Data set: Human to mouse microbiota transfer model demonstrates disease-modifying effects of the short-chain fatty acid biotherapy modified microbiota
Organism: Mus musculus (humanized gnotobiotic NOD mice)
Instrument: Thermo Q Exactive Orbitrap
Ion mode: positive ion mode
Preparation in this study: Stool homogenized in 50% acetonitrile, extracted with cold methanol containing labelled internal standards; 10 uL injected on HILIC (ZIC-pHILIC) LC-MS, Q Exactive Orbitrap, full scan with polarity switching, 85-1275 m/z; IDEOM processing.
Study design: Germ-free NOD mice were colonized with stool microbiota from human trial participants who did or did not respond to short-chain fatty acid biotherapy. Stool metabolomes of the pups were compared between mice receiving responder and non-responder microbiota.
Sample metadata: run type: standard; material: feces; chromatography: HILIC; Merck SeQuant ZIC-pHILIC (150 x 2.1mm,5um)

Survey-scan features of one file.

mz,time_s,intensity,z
500.1024,488,3.9e5,-
206.1544,488,2.9e5,-
141.0661,488,2.5e5,-
99.0077,488,2.2e5,-
103.9556,488,1.9e5,-
172.0971,488,1.8e5,-
129.0659,488,1.8e5,-
193.1341,488,1.3e5,-
232.1543,489,5.0e5,-
185.0426,489,4.5e5,-
435.1592,489,4.4e5,-
413.2890,489,3.4e5,-
157.0861,489,2.5e5,-
213.1233,489,1.5e5,-
85.0639,489,1.4e5,-
130.0651,490,6.1e5,-
168.0399,490,5.0e5,-
160.0525,490,2.8e5,-
313.1759,490,2.8e5,-
212.0588,490,2.7e5,-
212.1279,490,2.7e5,-
133.0648,490,2.2e5,-
199.0808,490,1.7e5,-
164.0381,491,3.2e5,-
118.0652,491,3.1e5,-
100.1122,491,2.7e5,-
160.0619,492,3.6e5,-
116.0497,492,2.2e5,-
177.1277,492,2.2e5,-
215.1760,492,1.8e5,-
104.0493,492,1.8e5,-
203.1393,492,1.4e5,-
145.0723,493,2.3e5,-
245.0630,493,2.2e5,-
449.1116,493,1.9e5,-
158.1178,493,1.3e5,-
250.0463,493,8.4e5,-
97.0761,493,3.5e5,-
132.0443,493,3.1e5,-
238.0538,493,2.5e5,-
145.9856,493,2.3e5,-
227.1877,493,2.3e5,-
147.0681,494,2.3e5,-
314.2806,494,2.3e5,-
439.9925,494,2.2e5,-
191.0579,494,2.1e5,-
320.2952,494,1.9e5,-
455.1197,495,3.1e5,-
331.7555,495,2.8e5,-
365.2076,495,2.1e5,-
150.0489,495,2.0e5,-
461.1329,495,1.9e5,-
150.0614,495,1.8e5,-
117.0681,495,1.8e5,-
155.1182,495,1.7e5,-
232.1697,495,1.4e5,-
206.0399,496,7.8e5,-
229.0671,496,4.2e5,-
184.1447,496,2.3e5,-
136.0218,496,2.3e5,-
561.0837,496,2.2e5,-
251.1397,496,1.8e5,-
236.1542,496,1.3e5,-
356.0095,497,7.2e5,-
213.1764,497,4.1e5,-
477.1015,497,4.0e5,-
98.0601,497,2.5e5,-
158.0814,497,2.4e5,-
342.2659,497,1.6e5,-
272.0276,498,3.7e5,-
236.0732,498,1.6e5,-
610.1849,498,1.5e5,-
205.0741,498,1.3e5,-
173.0923,498,1.1e5,-
154.0979,499,5.4e5,-
418.0098,499,2.9e5,-
172.0398,499,2.2e5,-
150.0777,499,2.1e5,-
405.1998,499,2.0e5,-
373.2587,499,1.7e5,-
523.9753,499,1.5e5,-
229.1547,499,1.2e5,-
190.0505,500,5.4e5,-
154.0502,500,2.3e5,-
379.2384,500,1.8e5,-
401.2485,500,1.6e5,-
250.0518,501,5.3e5,-
100.1119,501,1.4e5,-
583.0665,501,1.1e5,-
143.0342,502,3.7e5,-
396.0022,502,3.6e5,-
300.7066,502,2.4e5,-
144.1749,502,1.9e5,-
120.0479,502,1.4e5,-
461.9749,503,2.9e5,-
261.1214,503,1.4e5,-
173.0812,503,1.4e5,-
193.1342,503,1.2e5,-
152.0710,503,1.2e5,-
113.0710,503,1.1e5,-
